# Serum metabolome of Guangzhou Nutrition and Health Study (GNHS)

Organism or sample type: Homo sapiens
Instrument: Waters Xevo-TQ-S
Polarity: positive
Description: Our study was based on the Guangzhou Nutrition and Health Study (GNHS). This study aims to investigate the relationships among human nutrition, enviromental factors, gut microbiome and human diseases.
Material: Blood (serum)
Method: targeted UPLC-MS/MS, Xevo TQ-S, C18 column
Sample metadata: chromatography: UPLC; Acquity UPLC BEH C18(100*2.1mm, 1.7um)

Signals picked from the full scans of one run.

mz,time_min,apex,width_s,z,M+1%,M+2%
451.300,9.08,2.2e4,5,-,-,-
538.080,9.13,2.1e4,4,-,-,-
387.100,9.18,1.2e4,7,-,-,-
451.300,9.20,2.5e4,2,-,-,-
401.100,9.35,3.9e5,3,-,-,-
451.300,9.35,1.4e7,3,-,-,-
387.100,9.36,1.5e5,3,-,-,-
401.100,9.54,1.3e4,3,-,-,-
538.080,9.64,6.4e3,3,-,-,-
387.100,9.69,1.4e4,7,-,-,-
413.100,9.69,3.0e3,2,-,-,-
451.300,9.70,1.1e4,5,-,-,-
401.100,9.79,2.0e4,3,-,-,-
401.100,9.92,3.3e6,3,-,-,-
538.080,9.93,1.7e3,1,-,-,-
479.300,9.96,4.9e4,3,-,-,-
387.100,10.01,1.5e4,2,-,-,-
401.100,10.01,3.7e7,3,-,-,-
435.100,10.03,1.2e5,2,-,-,-
479.300,10.12,2.5e4,4,-,-,-
387.100,10.20,1.5e4,2,-,-,-
479.300,10.24,4.4e4,3,-,-,-
451.300,10.30,1.4e4,2,-,-,-
263.100,10.33,5.5e3,2,-,-,-
538.080,10.34,3.5e4,1,-,-,-
387.100,10.35,5.3e3,2,-,-,-
479.300,10.42,4.0e6,3,-,-,-
507.200,10.44,4.8e3,2,-,-,-
538.080,10.49,2.4e4,3,-,-,-
401.100,10.50,1.5e5,4,-,-,-
387.100,10.54,1.2e6,3,-,-,-
563.200,10.54,4.9e3,3,-,-,-
507.200,10.55,8.0e3,2,-,-,-
399.100,10.55,6.1e3,2,-,-,-
401.100,10.62,2.6e4,5,-,-,-
451.300,10.62,2.4e3,2,-,-,-
387.100,10.64,8.5e4,2,-,-,-
257.100,10.66,1.0e5,3,-,-,-
507.200,10.68,1.4e5,2,-,-,-
538.080,10.70,7.0e3,1,-,-,-
257.100,10.74,1.6e4,3,-,-,-
479.300,10.79,6.6e3,3,-,-,-
387.100,10.81,6.8e3,4,-,-,-
538.080,10.84,3.6e3,1,-,-,-
401.100,10.85,9.2e6,3,-,-,-
435.100,10.85,9.0e3,1,-,-,-
507.200,10.88,3.2e4,4,-,-,-
257.100,10.88,2.9e4,5,-,-,-
451.300,10.88,6.9e3,5,-,-,-
538.080,10.90,4.9e3,3,-,-,-
387.100,10.90,6.1e3,3,-,-,-
479.300,10.91,7.3e3,3,-,-,-
401.100,10.92,4.3e6,3,-,-,-
507.200,10.98,1.2e6,3,-,-,-
387.100,11.06,4.5e3,2,-,-,-
507.200,11.09,1.4e4,2,-,-,-
535.200,11.10,3.9e4,4,-,-,-
583.200,11.17,1.3e5,2,-,-,-
507.200,11.18,6.8e3,1,-,-,-
561.200,11.19,1.2e5,3,-,-,-
451.300,11.19,1.3e4,1,-,-,-
559.200,11.19,3.4e6,2,-,-,-
479.300,11.23,1.8e3,2,-,-,-
451.300,11.28,1.0e4,2,-,-,-
559.200,11.30,5.2e4,1,-,-,-
583.200,11.31,1.6e4,2,-,-,-
401.100,11.31,1.5e4,1,-,-,-
479.300,11.34,8.2e3,1,-,-,-
583.200,11.35,6.7e3,2,-,-,-
559.200,11.35,7.3e4,3,-,-,-
538.200,11.38,1.9e7,2,-,-,-
535.200,11.38,5.4e6,2,-,-,-
435.100,11.39,8.7e3,2,-,-,-
401.100,11.40,6.6e3,2,-,-,-
451.300,11.42,5.1e3,3,-,-,-
583.200,11.42,6.1e3,3,-,-,-
559.200,11.43,9.1e4,2,-,-,-
561.200,11.44,6.3e6,2,-,-,-
563.200,11.45,1.6e5,2,-,-,-
401.100,11.46,1.6e4,2,-,-,-
401.100,11.52,1.6e4,1,-,-,-
538.200,11.54,3.4e4,2,-,-,-
451.300,11.54,9.4e3,2,-,-,-
387.100,11.55,3.9e3,2,-,-,-
538.200,11.60,3.2e4,2,-,-,-
561.200,11.61,4.4e4,2,-,-,-
263.100,11.62,5.8e3,2,-,-,-
538.080,11.62,6.0e3,3,-,-,-
401.100,11.62,5.6e3,5,-,-,-
538.080,11.66,9.8e3,1,-,-,-
401.100,11.67,6.5e3,4,-,-,-
538.200,11.69,2.3e4,1,-,-,-
535.200,11.69,5.3e3,3,-,-,-
563.200,11.70,1.5e6,2,-,-,-
263.100,11.70,3.2e4,4,-,-,-
538.080,11.72,1.7e4,1,-,-,-
401.100,11.75,6.0e3,1,-,-,-
538.080,11.77,6.1e3,2,-,-,-
401.100,11.81,7.7e3,2,-,-,-
538.080,11.82,3.9e3,2,-,-,-
